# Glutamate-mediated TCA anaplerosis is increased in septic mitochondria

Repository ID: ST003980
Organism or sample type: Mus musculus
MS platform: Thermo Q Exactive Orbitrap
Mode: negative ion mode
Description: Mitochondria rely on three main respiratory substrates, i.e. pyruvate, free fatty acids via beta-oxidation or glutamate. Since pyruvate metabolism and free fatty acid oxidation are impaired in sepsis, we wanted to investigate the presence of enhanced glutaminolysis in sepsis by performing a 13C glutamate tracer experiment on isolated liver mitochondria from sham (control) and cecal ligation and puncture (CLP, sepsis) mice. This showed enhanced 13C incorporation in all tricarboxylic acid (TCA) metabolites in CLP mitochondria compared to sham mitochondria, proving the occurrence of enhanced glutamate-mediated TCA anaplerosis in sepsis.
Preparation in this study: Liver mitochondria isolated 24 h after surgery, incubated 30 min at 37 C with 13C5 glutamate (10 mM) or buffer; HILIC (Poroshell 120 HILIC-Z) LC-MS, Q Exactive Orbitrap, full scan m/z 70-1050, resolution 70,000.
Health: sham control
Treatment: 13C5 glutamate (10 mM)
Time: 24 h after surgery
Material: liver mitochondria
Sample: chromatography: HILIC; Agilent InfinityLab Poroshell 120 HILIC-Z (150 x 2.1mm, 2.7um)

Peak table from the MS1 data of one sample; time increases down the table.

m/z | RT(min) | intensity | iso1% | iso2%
126.905 | 20.22 | 4.7e5 | - | -
321.229 | 20.22 | 3.7e5 | - | -
115.040 | 20.22 | 3.6e5 | - | -
119.035 | 20.22 | 2.3e5 | - | -
221.140 | 20.23 | 6.4e5 | - | -
169.088 | 20.23 | 4.4e5 | - | -
119.035 | 20.26 | 2.3e5 | - | -
197.096 | 20.26 | 2.5e5 | - | -
94.030 | 20.27 | 9.8e5 | - | -
183.103 | 20.28 | 4.4e5 | 13 | -
241.074 | 20.31 | 3.4e5 | 12 | -
101.025 | 20.34 | 9.1e5 | - | -
144.103 | 20.34 | 7.9e5 | - | -
105.038 | 20.34 | 7.8e5 | - | -
200.946 | 20.34 | 4.0e5 | - | -
145.087 | 20.35 | 2.9e6 | - | -
203.130 | 20.35 | 1.1e6 | - | -
172.098 | 20.35 | 6.8e5 | - | -
119.035 | 20.44 | 2.1e5 | - | -
326.160 | 20.47 | 2.9e5 | 16 | -
214.182 | 20.48 | 3.7e6 | 14 | 1
244.156 | 20.49 | 3.1e6 | 14 | -
145.087 | 20.50 | 3.0e6 | - | -
119.035 | 20.50 | 2.2e5 | - | -
213.965 | 20.54 | 8.8e5 | 7 | 8
228.198 | 20.54 | 3.0e5 | - | -
404.188 | 20.65 | 3.7e5 | 24 | -
390.172 | 20.65 | 3.3e5 | 17 | -
198.114 | 20.68 | 1.9e6 | 10 | -
187.098 | 20.72 | 2.4e6 | - | -
300.219 | 20.73 | 3.7e5 | 17 | -
686.142 | 20.75 | 1.0e6 | 21 | 4
708.124 | 20.75 | 3.3e5 | 24 | -
125.098 | 20.77 | 7.0e5 | - | -
209.080 | 20.78 | 1.9e6 | 10 | -
291.084 | 20.78 | 4.0e5 | - | -
187.098 | 20.79 | 3.9e6 | 10 | -
151.077 | 20.82 | 3.3e5 | - | -
119.035 | 20.82 | 2.4e5 | - | -
141.093 | 20.86 | 1.7e6 | 10 | -
411.397 | 20.93 | 4.5e5 | 24 | -
214.182 | 20.96 | 3.6e6 | - | -
285.133 | 20.97 | 8.7e5 | - | -
193.085 | 20.97 | 8.7e5 | 10 | -
254.110 | 20.97 | 3.6e5 | - | -
172.107 | 21.01 | 2.6e6 | - | -
135.046 | 21.01 | 2.6e6 | - | -
113.098 | 21.02 | 3.3e5 | - | -
183.103 | 21.04 | 3.0e5 | 12 | -
253.107 | 21.05 | 2.8e6 | - | -
335.110 | 21.05 | 5.6e5 | - | -
186.114 | 21.06 | 6.0e5 | 11 | -
217.049 | 21.08 | 1.6e6 | 11 | -
256.229 | 21.08 | 1.2e6 | 17 | -
244.156 | 21.15 | 1.1e6 | 12 | -
75.009 | 21.15 | 9.0e5 | - | -
130.945 | 21.15 | 2.3e5 | - | -
173.130 | 21.15 | 2.2e5 | - | -
165.980 | 21.16 | 2.2e5 | - | -
280.160 | 21.17 | 3.2e5 | 16 | -
84.991 | 21.23 | 2.7e5 | - | -
110.976 | 21.24 | 2.6e6 | - | -
127.015 | 21.24 | 1.4e6 | - | -
89.025 | 21.24 | 8.7e5 | - | -
125.061 | 21.24 | 2.8e5 | - | -
209.068 | 21.24 | 2.6e5 | - | -
119.035 | 21.24 | 2.5e5 | - | -
173.119 | 21.24 | 2.2e5 | - | -
200.130 | 21.24 | 2.0e5 | - | -
269.089 | 21.26 | 3.5e5 | - | -
103.040 | 21.28 | 4.8e6 | - | -
168.067 | 21.36 | 3.5e5 | - | -
119.035 | 21.36 | 2.6e5 | - | -
339.303 | 21.41 | 1.0e6 | 22 | -
400.328 | 21.41 | 3.3e5 | - | -
214.146 | 21.41 | 2.9e5 | - | -
784.149 | 21.41 | 2.1e5 | 25 | -
375.280 | 21.42 | 2.8e5 | 24 | 33
119.035 | 21.42 | 2.3e5 | - | -
159.107 | 21.43 | 2.0e5 | - | -
399.324 | 21.44 | 1.4e6 | - | -
357.313 | 21.48 | 3.5e5 | - | -
103.040 | 21.49 | 3.9e6 | - | -
103.040 | 21.53 | 4.8e6 | - | -
197.119 | 21.53 | 9.2e5 | 11 | -
159.099 | 21.53 | 4.4e5 | - | -
227.130 | 21.53 | 3.0e5 | 15 | -
139.077 | 21.54 | 8.8e5 | 11 | -
500.417 | 21.55 | 2.9e5 | 18 | -
499.414 | 21.58 | 9.6e5 | - | -
75.009 | 21.58 | 6.1e5 | - | -
170.083 | 21.58 | 6.0e5 | - | -
127.015 | 21.64 | 7.4e5 | - | -
285.133 | 21.65 | 4.8e5 | 13 | -
242.110 | 21.66 | 1.1e6 | 6 | -
115.921 | 21.66 | 5.6e5 | - | -
728.152 | 21.66 | 3.2e5 | 29 | -
319.214 | 21.67 | 4.7e6 | - | -
89.025 | 21.67 | 5.6e5 | - | -
279.053 | 21.67 | 2.3e5 | - | -
423.199 | 21.69 | 9.2e5 | - | -
161.107 | 21.69 | 1.3e6 | 10 | -
323.110 | 21.69 | 1.3e6 | - | -
320.217 | 21.69 | 8.5e5 | 9 | -
217.062 | 21.69 | 4.3e5 | - | -
705.379 | 21.71 | 4.0e5 | 47 | 15
405.113 | 21.71 | 3.7e5 | - | -
523.288 | 21.72 | 1.6e6 | 29 | -
244.081 | 21.72 | 7.5e5 | - | -
605.291 | 21.72 | 2.7e5 | 32 | -
324.113 | 21.72 | 2.0e5 | - | -
505.203 | 21.74 | 2.3e5 | - | -
159.109 | 21.79 | 2.5e5 | - | -
159.107 | 21.80 | 6.4e5 | - | -
159.108 | 21.81 | 3.6e5 | - | -
245.097 | 21.88 | 5.7e5 | - | -
103.040 | 21.92 | 3.1e6 | - | -
184.099 | 21.92 | 5.7e5 | 11 | -
256.120 | 21.96 | 3.2e5 | - | -
186.114 | 21.97 | 8.5e5 | 9 | -
103.040 | 21.98 | 3.5e6 | - | -
145.087 | 21.98 | 2.2e6 | - | -
115.077 | 22.00 | 2.7e5 | - | -
214.182 | 22.04 | 2.1e6 | - | -
253.052 | 22.05 | 2.3e5 | - | -
103.040 | 22.10 | 3.7e6 | - | -
139.077 | 22.10 | 5.6e5 | - | -
201.114 | 22.10 | 2.2e5 | - | -
197.119 | 22.11 | 4.9e5 | - | -
103.040 | 22.12 | 3.2e6 | - | -
214.182 | 22.12 | 2.1e6 | - | -
210.151 | 22.13 | 2.1e6 | - | -
517.424 | 22.16 | 5.9e5 | 30 | 4
151.041 | 22.16 | 2.0e5 | - | -
103.040 | 22.20 | 4.4e6 | - | -
207.013 | 22.20 | 1.6e6 | 12 | 4
218.141 | 22.20 | 9.2e5 | - | -
214.146 | 22.20 | 2.6e5 | - | -
393.290 | 22.20 | 2.2e5 | 22 | 29
119.035 | 22.20 | 2.1e5 | - | -
357.313 | 22.21 | 2.1e6 | 23 | -
158.119 | 22.22 | 8.6e5 | 10 | -
210.151 | 22.27 | 4.7e6 | - | -
119.035 | 22.32 | 2.0e5 | - | -
89.025 | 22.35 | 7.6e5 | - | -
75.009 | 22.35 | 7.4e5 | - | -
208.135 | 22.36 | 2.6e5 | 17 | -
144.103 | 22.40 | 4.1e5 | - | -
240.162 | 22.40 | 2.5e5 | - | -
297.219 | 22.40 | 2.2e5 | - | -
268.229 | 22.40 | 2.1e5 | - | -
103.040 | 22.42 | 3.7e6 | - | -
225.114 | 22.44 | 2.3e5 | - | -
228.161 | 22.45 | 8.0e5 | 11 | -
216.125 | 22.45 | 4.7e5 | 11 | -
244.156 | 22.45 | 4.2e5 | - | -
85.030 | 22.45 | 3.3e5 | - | -
242.177 | 22.45 | 2.6e5 | 16 | -
255.086 | 22.47 | 1.2e6 | 11 | -
337.089 | 22.47 | 2.7e5 | - | -
173.082 | 22.48 | 3.9e6 | 9 | -
159.107 | 22.48 | 2.8e5 | - | -
104.044 | 22.49 | 2.5e5 | - | -
170.119 | 22.56 | 2.2e5 | - | -
294.133 | 22.57 | 3.3e5 | 14 | -
274.167 | 22.59 | 2.1e5 | 17 | -
288.183 | 22.61 | 4.4e6 | 13 | 1
128.108 | 22.61 | 1.0e6 | 8 | -
388.272 | 22.61 | 6.2e5 | 22 | -
264.138 | 22.61 | 3.0e5 | 13 | 32
198.114 | 22.62 | 3.7e5 | - | -
279.082 | 22.72 | 1.7e6 | 14 | 4
127.015 | 22.82 | 1.2e6 | 6 | -
240.125 | 22.87 | 9.9e5 | - | -
103.040 | 22.88 | 3.6e6 | - | -
388.229 | 22.88 | 3.2e5 | 20 | -
103.040 | 22.90 | 4.6e6 | - | -
122.025 | 22.90 | 1.1e6 | - | -
284.224 | 22.90 | 1.0e6 | 18 | -
94.030 | 22.90 | 9.8e5 | 7 | -
121.030 | 22.90 | 8.8e5 | - | -
201.114 | 22.90 | 7.2e5 | 9 | -
99.009 | 22.90 | 3.1e5 | - | -
268.193 | 22.91 | 2.1e5 | 19 | -
517.424 | 22.92 | 8.2e5 | 33 | 6
393.290 | 22.92 | 4.1e5 | - | -
241.157 | 22.93 | 2.4e5 | - | -
196.062 | 22.93 | 2.2e5 | - | -
357.313 | 22.94 | 4.8e6 | 23 | 3
242.141 | 22.95 | 4.7e5 | 15 | -
314.235 | 22.95 | 4.1e5 | 15 | -
168.990 | 22.98 | 2.2e6 | - | -
212.980 | 22.98 | 1.0e6 | - | -
119.035 | 22.99 | 2.3e5 | - | -
169.993 | 23.03 | 1.4e6 | - | -
321.045 | 23.03 | 6.7e5 | - | -
201.125 | 23.04 | 1.2e6 | - | -
154.088 | 23.05 | 1.4e6 | 9 | -
294.983 | 23.07 | 3.4e6 | 7 | -
376.987 | 23.07 | 9.3e5 | 9 | -
448.949 | 23.07 | 9.1e5 | 12 | -
146.988 | 23.07 | 8.4e5 | - | -
395.073 | 23.07 | 2.6e5 | - | -
458.990 | 23.07 | 2.4e5 | - | -
426.968 | 23.08 | 3.6e6 | 10 | -
101.002 | 23.08 | 3.3e5 | - | -
556.120 | 23.08 | 2.4e5 | 21 | -
86.061 | 23.08 | 2.3e5 | - | -
290.198 | 23.08 | 2.1e5 | - | -
201.125 | 23.10 | 9.7e5 | 13 | -
390.288 | 23.11 | 2.1e5 | 31 | -
229.145 | 23.15 | 2.1e5 | - | -
196.135 | 23.17 | 2.4e6 | 14 | -
352.248 | 23.20 | 3.3e5 | - | -
142.124 | 23.21 | 5.1e5 | - | -
369.277 | 23.21 | 4.5e5 | 21 | -
159.100 | 23.21 | 2.2e5 | - | -
226.146 | 23.24 | 3.2e6 | 12 | -
210.170 | 23.24 | 1.3e6 | 6 | -
274.203 | 23.24 | 6.5e5 | 13 | -
191.156 | 23.24 | 3.3e5 | 14 | -
149.061 | 23.24 | 2.5e5 | - | -
103.040 | 23.29 | 3.9e6 | - | -
182.083 | 23.29 | 2.2e5 | - | -
261.135 | 23.29 | 2.0e5 | - | -
261.172 | 23.32 | 2.1e5 | - | -
103.040 | 23.33 | 4.8e6 | - | -
185.130 | 23.33 | 3.2e5 | - | -
209.130 | 23.34 | 1.9e6 | 12 | -
121.030 | 23.35 | 8.0e5 | - | -
185.119 | 23.39 | 5.5e5 | 13 | -
212.980 | 23.41 | 3.8e6 | - | -
228.161 | 23.41 | 2.1e6 | 12 | -
284.224 | 23.42 | 5.5e5 | - | -
249.125 | 23.44 | 2.7e5 | - | -
231.115 | 23.46 | 4.6e5 | 17 | -
103.040 | 23.47 | 3.9e6 | - | -
258.136 | 23.50 | 4.9e5 | 13 | -
199.044 | 23.51 | 3.1e5 | 14 | -
214.146 | 23.51 | 2.2e5 | - | -
443.351 | 23.52 | 4.4e5 | 29 | -
285.256 | 23.52 | 4.3e5 | - | -
385.309 | 23.53 | 6.2e5 | 23 | -
212.980 | 23.54 | 3.1e6 | - | -
375.280 | 23.54 | 2.6e6 | 23 | 34
499.414 | 23.54 | 2.5e6 | 33 | 5
402.299 | 23.54 | 2.8e5 | 22 | -
224.130 | 23.61 | 3.1e5 | - | -
169.088 | 23.61 | 2.2e5 | - | -
228.125 | 23.62 | 1.0e6 | 11 | -
73.030 | 23.63 | 5.6e5 | - | -
552.440 | 23.67 | 4.9e5 | 32 | -
73.030 | 23.68 | 1.2e6 | - | -
294.133 | 23.69 | 1.5e6 | 14 | -
376.137 | 23.69 | 3.8e5 | 26 | -
213.114 | 23.69 | 3.1e5 | - | -
213.114 | 23.72 | 3.8e5 | 13 | -
200.130 | 23.73 | 3.7e5 | 12 | -
269.047 | 23.74 | 2.7e5 | 17 | -
127.077 | 23.75 | 2.6e5 | - | -
353.282 | 23.77 | 1.9e6 | 20 | -
245.140 | 23.77 | 4.9e5 | - | -
201.114 | 23.78 | 8.3e5 | - | -
128.108 | 23.82 | 3.8e6 | - | -
270.172 | 23.82 | 2.5e5 | - | -
226.139 | 23.85 | 6.5e5 | - | -
122.025 | 23.86 | 8.4e5 | - | -
170.119 | 23.87 | 8.7e5 | 9 | -
227.143 | 23.87 | 4.8e5 | 17 | -
352.175 | 23.87 | 2.6e5 | - | -
472.156 | 23.87 | 2.4e5 | 22 | -
97.030 | 23.87 | 2.1e5 | - | -
584.466 | 23.87 | 2.1e5 | 30 | -
390.152 | 23.88 | 1.2e6 | 18 | -
475.281 | 23.88 | 1.1e6 | 28 | -
453.299 | 23.88 | 6.8e5 | 26 | -
408.238 | 23.88 | 5.2e5 | 22 | -
436.221 | 23.88 | 4.6e5 | 15 | -
254.141 | 23.88 | 3.5e5 | - | -
386.256 | 23.88 | 3.0e5 | - | -
311.124 | 23.88 | 2.4e5 | 18 | -
566.456 | 23.89 | 4.7e5 | 34 | -
388.272 | 23.89 | 2.8e5 | 23 | -
296.188 | 23.91 | 2.8e5 | 28 | -
168.990 | 23.92 | 2.3e6 | - | -
299.027 | 23.94 | 2.5e5 | - | -
281.188 | 23.97 | 2.2e5 | - | -
197.119 | 24.00 | 3.1e5 | - | -
87.045 | 24.01 | 4.6e6 | - | -
293.138 | 24.01 | 6.3e5 | - | -
213.141 | 24.01 | 2.8e5 | - | -
211.140 | 24.06 | 2.3e5 | - | -
342.230 | 24.07 | 5.6e5 | - | -
97.066 | 24.07 | 2.9e5 | - | -
442.319 | 24.07 | 2.0e5 | 24 | -
318.185 | 24.08 | 2.7e5 | 18 | 41
194.156 | 24.09 | 7.2e5 | 14 | -
139.074 | 24.09 | 2.5e5 | - | -
211.129 | 24.09 | 2.2e5 | - | -
85.030 | 24.12 | 2.4e6 | 5 | -
71.050 | 24.12 | 2.6e5 | - | -
99.045 | 24.12 | 2.6e5 | - | -
185.119 | 24.15 | 5.7e5 | - | -
215.130 | 24.21 | 6.9e5 | 11 | -
276.129 | 24.21 | 2.2e5 | - | -
196.099 | 24.24 | 1.4e6 | 9 | -
200.946 | 24.24 | 2.0e5 | - | -
243.172 | 24.29 | 8.6e5 | 13 | -
87.045 | 24.30 | 5.1e6 | - | -
181.010 | 24.30 | 2.4e5 | - | -
288.183 | 24.31 | 4.1e6 | 15 | -
399.324 | 24.31 | 3.9e6 | 23 | 3
339.303 | 24.31 | 3.8e6 | 22 | -
353.282 | 24.31 | 7.2e5 | 23 | -
200.166 | 24.31 | 3.8e5 | 12 | -
207.151 | 24.31 | 3.7e5 | 13 | -
443.351 | 24.31 | 2.5e5 | 29 | -
377.277 | 24.31 | 2.3e5 | 20 | -
266.177 | 24.32 | 1.6e6 | 16 | -
499.414 | 24.32 | 4.2e5 | - | -
231.115 | 24.32 | 3.8e5 | - | -
249.125 | 24.32 | 3.5e5 | 17 | -
282.172 | 24.32 | 3.0e5 | 15 | -
376.283 | 24.32 | 2.1e5 | - | -
204.104 | 24.33 | 2.3e5 | - | -
343.261 | 24.37 | 2.0e6 | 19 | -
212.166 | 24.37 | 9.4e5 | 12 | -
375.280 | 24.37 | 6.8e5 | - | -
283.240 | 24.37 | 6.6e5 | 19 | -
264.138 | 24.37 | 3.3e5 | - | -
295.240 | 24.38 | 2.5e5 | - | -
469.031 | 24.38 | 2.1e5 | - | -
103.040 | 24.39 | 3.6e6 | - | -
227.130 | 24.40 | 9.3e5 | 16 | -
215.130 | 24.40 | 7.8e5 | 11 | -
355.261 | 24.42 | 9.0e5 | - | -
214.146 | 24.42 | 2.1e5 | - | -
237.112 | 24.43 | 2.2e5 | - | -
300.256 | 24.44 | 2.3e6 | 18 | -
358.261 | 24.44 | 3.7e5 | - | -
140.109 | 24.46 | 3.2e5 | - | -
216.161 | 24.48 | 1.6e6 | 13 | -
345.017 | 24.48 | 4.9e5 | - | -
221.083 | 24.48 | 3.0e5 | - | -
230.177 | 24.54 | 4.5e5 | - | -
263.014 | 24.57 | 4.6e5 | - | -
217.145 | 24.58 | 7.4e5 | 12 | -
242.177 | 24.59 | 1.3e6 | 13 | -
206.119 | 24.59 | 2.8e5 | - | -
366.264 | 24.65 | 3.6e6 | 20 | 2
170.156 | 24.65 | 9.4e5 | 10 | -
448.268 | 24.65 | 9.2e5 | 20 | -
324.144 | 24.65 | 8.3e5 | 15 | -
208.135 | 24.65 | 8.1e5 | 15 | -
569.528 | 24.65 | 3.5e5 | 35 | -
446.387 | 24.65 | 2.3e5 | - | -
591.510 | 24.65 | 2.1e5 | 47 | -
240.161 | 24.66 | 1.0e6 | 16 | -
494.336 | 24.66 | 4.0e5 | - | -
144.103 | 24.67 | 4.4e5 | - | -
297.219 | 24.67 | 3.9e5 | 16 | -
129.092 | 24.67 | 3.7e5 | - | -
513.430 | 24.67 | 2.6e5 | - | -
224.166 | 24.67 | 2.0e5 | - | -
241.157 | 24.70 | 4.8e5 | - | -
353.282 | 24.71 | 8.8e5 | - | -
300.255 | 24.72 | 2.4e6 | 18 | -
223.096 | 24.73 | 7.1e5 | 10 | -
223.146 | 24.74 | 4.9e5 | 12 | -
428.315 | 24.74 | 2.6e5 | 25 | -
354.285 | 24.74 | 2.0e5 | - | -
214.182 | 24.75 | 2.8e6 | - | -
142.124 | 24.75 | 1.2e6 | 8 | -
274.204 | 24.75 | 1.2e6 | 20 | -
169.124 | 24.75 | 3.1e5 | 16 | -
87.045 | 24.76 | 4.9e6 | - | -
244.156 | 24.76 | 4.4e5 | 14 | -
155.119 | 24.77 | 2.1e5 | - | -
228.161 | 24.82 | 8.4e5 | 13 | -
298.204 | 24.82 | 4.6e5 | 16 | -
113.022 | 24.82 | 4.3e5 | - | -
185.130 | 24.86 | 5.5e5 | 13 | -
229.157 | 24.86 | 2.5e5 | - | -
173.119 | 24.88 | 2.4e5 | - | -
87.045 | 24.89 | 4.9e6 | - | -
264.162 | 24.89 | 2.5e5 | - | -
110.976 | 24.90 | 3.3e6 | - | -
96.960 | 24.90 | 1.1e6 | - | -
376.137 | 24.90 | 2.8e5 | - | -
430.145 | 24.90 | 2.2e5 | - | -
390.152 | 24.91 | 3.8e6 | - | -
408.238 | 24.91 | 1.1e6 | 22 | -
294.133 | 24.91 | 9.0e5 | - | -
346.095 | 24.91 | 3.0e5 | 15 | -
262.123 | 24.91 | 2.9e5 | - | -
386.256 | 24.91 | 2.8e5 | 31 | -
806.414 | 24.91 | 2.4e5 | 49 | -
493.330 | 24.91 | 2.0e5 | - | -
249.033 | 24.92 | 1.0e6 | 13 | -
573.279 | 24.92 | 2.9e5 | 35 | -
